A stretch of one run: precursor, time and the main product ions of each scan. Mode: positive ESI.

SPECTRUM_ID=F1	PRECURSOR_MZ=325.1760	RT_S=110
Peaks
107.086: 2
125.101: 3
178.096: 3
188.099: 2
189.103: 5
196.102: 2
207.114: 21
208.120: 2
212.064: 3
217.092: 3
225.129: 4
243.142: 2
323.131: 6
325.176: 100

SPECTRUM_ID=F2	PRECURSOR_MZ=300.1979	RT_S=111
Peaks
89.059: 25
107.085: 13
113.869: 16
133.082: 29
137.060: 26
161.011: 11
163.983: 12
177.114: 19
197.009: 22
232.094: 11
236.234: 13
252.967: 13
283.175: 100
284.171: 18

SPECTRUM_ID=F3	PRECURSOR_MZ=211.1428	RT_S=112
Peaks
99.097: 7
102.969: 4
105.034: 40
106.032: 4
143.998: 4
149.060: 100
150.089: 5
151.097: 6
152.951: 4
158.965: 4
169.124: 4
181.080: 4
193.136: 16
211.142: 52

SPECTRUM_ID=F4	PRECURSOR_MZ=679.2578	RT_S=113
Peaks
266.131: 2
337.103: 59
338.113: 13
339.116: 3
343.113: 3
365.136: 100
366.142: 25
367.141: 7
384.163: 2
449.718: 2
560.567: 2
663.267: 2
677.479: 2
679.254: 2

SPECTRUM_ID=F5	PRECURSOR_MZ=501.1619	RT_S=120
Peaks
156.104: 7
187.112: 9
197.011: 8
290.028: 7
293.101: 6
337.073: 6
345.095: 6
365.156: 8
367.044: 10
385.015: 8
391.058: 6
493.102: 6
499.294: 10
501.157: 100

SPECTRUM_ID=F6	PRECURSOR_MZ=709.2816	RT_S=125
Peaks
158.100: 29
168.078: 8
185.081: 8
188.073: 15
214.087: 19
231.085: 13
231.113: 100
232.119: 13
365.137: 27
366.139: 11
397.145: 10
417.092: 7
477.114: 8
501.159: 10

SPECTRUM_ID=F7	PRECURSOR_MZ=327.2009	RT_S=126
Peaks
89.058: 84
133.084: 100
153.052: 11
177.110: 25
185.133: 11
201.135: 13
203.105: 14
210.111: 19
214.088: 12
221.132: 24
239.096: 20
268.071: 13
318.894: 11
325.185: 17

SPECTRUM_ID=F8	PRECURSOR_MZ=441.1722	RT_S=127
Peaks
149.065: 6
166.067: 6
166.124: 6
200.137: 7
202.043: 8
225.105: 5
233.077: 30
301.052: 6
303.149: 7
334.045: 7
350.113: 8
434.656: 5
439.207: 9
441.174: 100

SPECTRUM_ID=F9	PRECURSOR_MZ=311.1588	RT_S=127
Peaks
112.039: 5
117.888: 6
122.065: 7
149.056: 11
184.067: 6
184.108: 5
209.131: 8
211.068: 6
211.109: 18
216.106: 5
268.072: 6
309.060: 6
309.182: 33
311.159: 100

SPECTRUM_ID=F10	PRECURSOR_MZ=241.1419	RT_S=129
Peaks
116.070: 9
121.061: 9
121.096: 8
163.073: 17
163.145: 8
164.978: 8
194.094: 9
198.098: 10
201.145: 11
212.148: 8
223.104: 9
223.137: 9
224.093: 13
241.141: 100

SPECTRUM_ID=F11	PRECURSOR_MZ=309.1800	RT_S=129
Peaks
137.110: 10
162.055: 11
175.124: 10
196.097: 8
209.129: 8
211.112: 10
212.109: 7
232.876: 8
257.080: 8
265.135: 8
275.091: 8
307.152: 11
307.178: 8
309.178: 100

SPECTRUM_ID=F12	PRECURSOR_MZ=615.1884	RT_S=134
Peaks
267.047: 2
301.069: 11
302.072: 2
337.104: 100
338.110: 18
513.556: 3

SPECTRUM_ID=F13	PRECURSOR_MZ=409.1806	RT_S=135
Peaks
123.111: 13
128.077: 11
135.078: 13
136.071: 14
201.101: 14
224.036: 12
261.166: 12
315.090: 13
345.130: 12
363.954: 12
369.208: 12
391.206: 18
407.227: 27
409.187: 100

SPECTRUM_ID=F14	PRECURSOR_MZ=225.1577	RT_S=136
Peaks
123.058: 6
127.039: 10
127.110: 6
135.114: 5
140.997: 6
149.061: 9
163.114: 8
165.046: 8
165.090: 12
184.045: 5
207.148: 42
208.146: 10
215.063: 7
225.161: 100

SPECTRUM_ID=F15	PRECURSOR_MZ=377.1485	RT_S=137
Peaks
111.050: 10
136.041: 11
137.075: 12
149.056: 24
161.094: 11
172.085: 18
193.086: 17
216.082: 15
224.101: 11
228.177: 13
243.089: 43
348.210: 12
368.126: 12
377.149: 100

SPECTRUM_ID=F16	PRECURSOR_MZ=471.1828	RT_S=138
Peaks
158.122: 9
199.023: 10
220.080: 8
233.102: 11
234.088: 9
243.094: 12
261.105: 10
265.116: 8
337.101: 10
354.805: 11
434.152: 8
450.188: 8
469.153: 10
471.183: 100

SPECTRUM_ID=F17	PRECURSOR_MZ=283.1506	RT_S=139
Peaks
108.063: 4
134.109: 4
136.077: 6
150.983: 5
161.102: 5
178.062: 4
194.908: 4
195.110: 5
199.951: 4
200.082: 4
247.135: 5
265.153: 8
281.129: 4
283.152: 100

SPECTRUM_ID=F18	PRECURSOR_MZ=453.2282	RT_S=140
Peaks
169.074: 4
233.063: 5
234.091: 6
327.100: 5
332.086: 4
369.202: 6
376.072: 6
391.206: 5
435.152: 5
435.222: 22
441.655: 5
451.141: 5
451.233: 7
453.232: 100

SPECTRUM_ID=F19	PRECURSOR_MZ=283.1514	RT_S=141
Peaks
84.961: 8
116.068: 10
125.156: 8
149.064: 15
171.083: 8
172.059: 15
193.086: 8
244.081: 8
247.049: 8
260.130: 9
265.145: 19
267.173: 10
281.139: 12
283.150: 100

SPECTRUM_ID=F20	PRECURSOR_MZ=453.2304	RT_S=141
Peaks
155.071: 11
167.125: 11
192.043: 10
198.085: 10
281.083: 12
296.083: 13
296.164: 13
299.124: 10
324.962: 11
431.152: 12
435.220: 21
450.237: 11
451.207: 27
453.229: 100

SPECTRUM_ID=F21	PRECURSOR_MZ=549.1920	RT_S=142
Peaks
233.079: 15
267.163: 3
297.161: 3
301.118: 3
311.175: 3
331.103: 3
337.106: 100
338.102: 9
339.108: 4
361.112: 3
387.130: 5
444.075: 3
447.220: 3
549.196: 17

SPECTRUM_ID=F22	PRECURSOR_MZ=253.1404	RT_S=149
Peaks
88.075: 7
108.080: 6
123.079: 7
152.107: 7
163.073: 7
174.115: 6
176.052: 6
203.069: 6
213.126: 6
231.054: 11
237.123: 12
241.105: 7
249.060: 8
253.142: 100

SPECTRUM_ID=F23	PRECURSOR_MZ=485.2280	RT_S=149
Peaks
180.103: 19
182.113: 11
210.090: 16
231.055: 14
277.099: 15
387.132: 18
408.204: 16
416.122: 14
423.227: 100
424.227: 36
467.213: 41
482.303: 12
483.221: 13
485.233: 42

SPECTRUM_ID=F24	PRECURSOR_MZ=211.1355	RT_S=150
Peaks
105.032: 26
133.100: 15
135.116: 6
147.118: 8
149.060: 100
150.062: 11
151.072: 7
151.111: 12
152.124: 4
155.072: 7
167.069: 4
193.130: 19
194.140: 4
195.139: 10

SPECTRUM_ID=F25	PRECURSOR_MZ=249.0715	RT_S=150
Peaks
84.956: 6
95.051: 6
105.065: 5
110.974: 5
117.060: 5
125.086: 5
146.098: 7
163.117: 6
183.108: 5
190.020: 5
215.021: 8
215.114: 5
220.065: 7
249.072: 100

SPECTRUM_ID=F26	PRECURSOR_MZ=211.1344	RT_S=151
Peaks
95.087: 6
105.033: 51
113.058: 10
133.100: 7
148.073: 10
149.060: 100
150.060: 12
151.118: 13
167.117: 7
177.018: 7
187.056: 9
193.130: 10
207.996: 6
211.138: 52

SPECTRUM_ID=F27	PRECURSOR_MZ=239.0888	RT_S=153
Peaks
85.016: 3
89.051: 3
161.102: 4
163.075: 6
163.103: 4
166.061: 4
172.066: 3
173.979: 3
180.139: 3
206.141: 4
216.061: 4
217.091: 4
221.097: 4
239.088: 100

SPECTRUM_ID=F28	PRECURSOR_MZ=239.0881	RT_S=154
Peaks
105.033: 26
115.074: 10
117.092: 16
123.089: 9
131.089: 9
148.077: 13
156.111: 7
163.077: 56
172.984: 9
207.112: 10
222.150: 10
223.051: 7
227.136: 7
239.086: 100

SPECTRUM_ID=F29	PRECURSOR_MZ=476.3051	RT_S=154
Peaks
89.062: 42
149.058: 14
177.117: 25
205.129: 17
229.076: 12
233.076: 23
246.796: 12
249.160: 17
261.107: 17
320.041: 12
459.285: 100
460.282: 30
474.306: 18
476.311: 67

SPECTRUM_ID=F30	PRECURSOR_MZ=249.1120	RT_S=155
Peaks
84.080: 4
97.066: 4
110.078: 5
145.065: 9
147.035: 5
158.075: 4
159.077: 8
172.049: 6
202.097: 6
205.112: 5
219.126: 5
231.103: 6
233.107: 6
249.110: 100

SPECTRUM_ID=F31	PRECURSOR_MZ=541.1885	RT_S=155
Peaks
198.119: 8
200.024: 9
238.044: 12
249.099: 8
289.135: 8
305.098: 8
322.095: 8
329.080: 8
337.109: 30
479.186: 9
485.122: 8
523.271: 12
539.271: 18
541.184: 100

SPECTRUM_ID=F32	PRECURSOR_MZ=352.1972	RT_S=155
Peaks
97.100: 11
145.045: 10
146.062: 26
146.094: 11
150.088: 13
176.096: 11
192.069: 12
238.072: 18
250.157: 18
251.160: 12
320.092: 11
321.175: 13
350.196: 12
352.192: 100

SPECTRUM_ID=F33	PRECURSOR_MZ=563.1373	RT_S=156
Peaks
177.113: 33
214.147: 22
251.125: 27
259.102: 19
267.152: 19
333.114: 24
337.108: 93
467.679: 25
542.204: 25
547.216: 24
560.218: 22
560.331: 34
561.207: 22
563.144: 100

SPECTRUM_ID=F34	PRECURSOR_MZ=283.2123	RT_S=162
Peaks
86.095: 4
105.035: 3
112.087: 70
121.024: 4
123.045: 5
124.046: 5
161.122: 4
167.069: 4
215.019: 5
225.113: 3
251.123: 10
265.113: 4
266.152: 4
283.212: 100

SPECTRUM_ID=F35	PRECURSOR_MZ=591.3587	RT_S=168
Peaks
89.060: 40
133.086: 100
175.091: 11
177.112: 71
219.122: 10
221.136: 20
265.165: 19
327.205: 8
337.107: 8
353.121: 9
365.136: 9
415.253: 8
589.279: 12
591.361: 80

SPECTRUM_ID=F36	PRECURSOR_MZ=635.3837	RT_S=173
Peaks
89.060: 48
133.085: 100
149.055: 11
159.100: 10
177.112: 37
196.098: 19
221.135: 13
267.159: 9
321.179: 10
323.170: 11
353.217: 15
365.131: 14
632.298: 12
635.387: 84

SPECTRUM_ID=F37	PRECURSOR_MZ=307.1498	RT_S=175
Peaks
83.082: 14
124.073: 20
127.040: 14
129.075: 12
138.095: 16
150.996: 9
157.038: 12
181.101: 10
187.111: 11
227.172: 13
289.124: 19
293.831: 11
305.149: 36
307.149: 100

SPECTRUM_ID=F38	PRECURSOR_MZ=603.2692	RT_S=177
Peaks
209.049: 4
227.059: 14
245.069: 35
246.074: 5
263.081: 45
264.083: 4
365.134: 2
415.163: 100
416.166: 20
417.170: 4
433.178: 7

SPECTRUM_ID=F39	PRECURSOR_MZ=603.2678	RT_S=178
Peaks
181.049: 3
209.049: 4
227.058: 12
228.063: 4
245.070: 24
246.067: 4
263.080: 29
337.102: 4
365.139: 6
395.205: 4
415.163: 100
416.166: 12
417.175: 4
433.177: 5

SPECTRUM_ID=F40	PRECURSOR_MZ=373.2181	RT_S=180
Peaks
89.060: 22
109.102: 8
133.087: 12
135.116: 16
137.097: 5
144.078: 10
151.149: 5
166.088: 6
175.149: 7
177.110: 5
188.103: 7
193.160: 18
211.169: 100
212.173: 11

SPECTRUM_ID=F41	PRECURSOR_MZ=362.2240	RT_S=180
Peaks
80.054: 27
89.060: 90
105.032: 24
124.080: 34
133.084: 100
149.062: 9
155.099: 33
163.073: 60
177.112: 47
199.130: 19
221.136: 14
243.092: 9
243.149: 10
346.249: 10

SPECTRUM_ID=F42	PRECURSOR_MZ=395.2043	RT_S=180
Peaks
86.099: 12
87.043: 8
121.060: 10
131.073: 9
146.092: 8
196.082: 8
243.044: 8
260.109: 8
272.129: 31
273.127: 8
273.155: 12
393.192: 19
393.232: 24
395.200: 100

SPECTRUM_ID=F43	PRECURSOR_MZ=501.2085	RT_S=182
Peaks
108.050: 8
126.092: 7
181.076: 8
214.113: 7
304.155: 7
341.119: 7
357.185: 7
359.164: 7
373.147: 9
375.192: 8
394.130: 9
498.202: 8
499.232: 8
501.214: 100

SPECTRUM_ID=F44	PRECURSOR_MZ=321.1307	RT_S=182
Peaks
108.080: 25
149.063: 16
168.103: 32
180.105: 22
196.099: 42
197.102: 18
257.127: 82
258.108: 41
285.131: 29
303.140: 23
304.116: 39
305.182: 25
319.154: 30
321.131: 100

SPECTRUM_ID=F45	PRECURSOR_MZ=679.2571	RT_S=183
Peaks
145.065: 3
337.105: 70
337.154: 4
338.109: 11
341.191: 4
343.115: 3
361.097: 4
365.067: 5
365.136: 100
366.144: 24
367.152: 5
387.080: 6
510.717: 4
677.282: 3

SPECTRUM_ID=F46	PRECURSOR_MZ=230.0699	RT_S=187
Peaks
77.039: 5
105.033: 72
106.038: 8
149.059: 22
150.062: 16
160.992: 9
163.026: 9
179.002: 14
181.038: 7
197.012: 29
207.052: 9
215.023: 35
225.064: 9
230.070: 100

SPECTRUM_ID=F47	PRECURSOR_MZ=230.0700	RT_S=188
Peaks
105.033: 61
106.037: 4
149.058: 18
150.063: 18
160.990: 5
163.026: 7
179.001: 11
181.039: 9
197.012: 18
207.055: 5
212.097: 5
215.023: 35
225.062: 8
230.070: 100

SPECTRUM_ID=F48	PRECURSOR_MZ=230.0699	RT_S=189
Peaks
105.033: 51
106.038: 7
149.059: 15
150.063: 11
160.991: 7
163.028: 9
179.001: 9
181.038: 6
197.011: 29
207.055: 6
212.101: 3
215.021: 30
225.064: 8
230.070: 100

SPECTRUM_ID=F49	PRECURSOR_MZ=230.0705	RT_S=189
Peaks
105.033: 63
106.036: 11
145.016: 4
149.060: 14
150.062: 14
160.991: 8
163.028: 8
179.001: 16
181.037: 7
197.012: 22
207.055: 7
215.023: 32
225.066: 7
230.071: 100

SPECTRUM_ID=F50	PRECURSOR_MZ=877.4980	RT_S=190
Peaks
163.063: 3
180.106: 4
257.158: 3
267.054: 4
305.103: 3
415.117: 3
482.279: 3
586.071: 3
663.230: 3
754.300: 3
873.485: 3
874.364: 3
875.475: 3
877.498: 100

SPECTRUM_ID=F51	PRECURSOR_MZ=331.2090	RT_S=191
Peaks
149.059: 87
150.060: 5
164.035: 3
179.004: 3
225.097: 3
226.101: 7
230.071: 4
283.107: 4
285.064: 3
295.091: 3
301.120: 4
329.152: 5
329.191: 7
331.208: 100

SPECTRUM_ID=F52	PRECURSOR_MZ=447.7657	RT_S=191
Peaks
89.057: 30
133.077: 13
149.058: 40
177.111: 22
188.102: 13
233.078: 87
234.083: 100
235.083: 86
236.086: 22
237.112: 13
298.162: 14
305.148: 14
439.255: 21
439.756: 17

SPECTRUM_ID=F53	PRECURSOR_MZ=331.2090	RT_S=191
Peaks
105.033: 4
116.072: 6
149.059: 96
149.099: 4
150.064: 13
215.020: 4
229.082: 3
230.065: 6
240.098: 4
301.113: 4
308.702: 4
311.090: 4
329.189: 8
331.207: 100

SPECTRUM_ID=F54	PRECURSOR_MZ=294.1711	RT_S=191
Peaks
100.076: 100
118.083: 11
133.063: 22
177.092: 13
178.121: 10
179.001: 38
197.013: 45
215.025: 61
223.038: 11
246.041: 13
267.050: 14
277.841: 10
285.067: 23
286.076: 13

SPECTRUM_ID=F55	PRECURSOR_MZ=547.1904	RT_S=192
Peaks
180.102: 2
233.080: 15
337.104: 100
338.110: 21
339.105: 3
545.251: 2

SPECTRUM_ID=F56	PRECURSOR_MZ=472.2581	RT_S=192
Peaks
87.042: 5
89.060: 8
126.089: 5
133.084: 9
166.087: 6
188.103: 5
210.117: 9
254.143: 4
261.112: 14
263.121: 4
461.264: 11
469.245: 9
469.750: 10
472.255: 100

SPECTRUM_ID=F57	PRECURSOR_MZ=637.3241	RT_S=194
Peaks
180.103: 5
190.114: 5
270.135: 6
271.142: 11
329.142: 5
343.164: 58
344.172: 100
345.175: 35
469.255: 17
510.218: 7
512.237: 9
634.339: 7
635.309: 8
637.321: 79

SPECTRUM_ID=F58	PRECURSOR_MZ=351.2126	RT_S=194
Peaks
137.061: 5
148.081: 6
174.089: 6
180.104: 5
197.011: 6
293.130: 6
312.142: 5
319.175: 7
332.216: 6
333.209: 13
334.163: 5
349.122: 6
349.200: 15
351.213: 100

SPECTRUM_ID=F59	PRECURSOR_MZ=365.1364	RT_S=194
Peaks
125.096: 4
148.121: 5
204.045: 3
207.095: 3
247.128: 4
251.134: 6
267.052: 4
283.027: 3
287.117: 4
310.227: 4
313.174: 3
338.212: 3
363.193: 4
365.138: 100

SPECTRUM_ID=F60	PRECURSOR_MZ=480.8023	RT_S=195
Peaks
89.060: 90
133.086: 100
144.077: 18
166.090: 19
177.113: 64
195.112: 15
199.125: 19
210.118: 28
221.141: 36
232.109: 13
243.153: 16
276.167: 18
472.293: 17
479.229: 14

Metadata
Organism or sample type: Homo sapiens
Mass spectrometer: maXis
Material: feces
Data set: Danone fermentation study
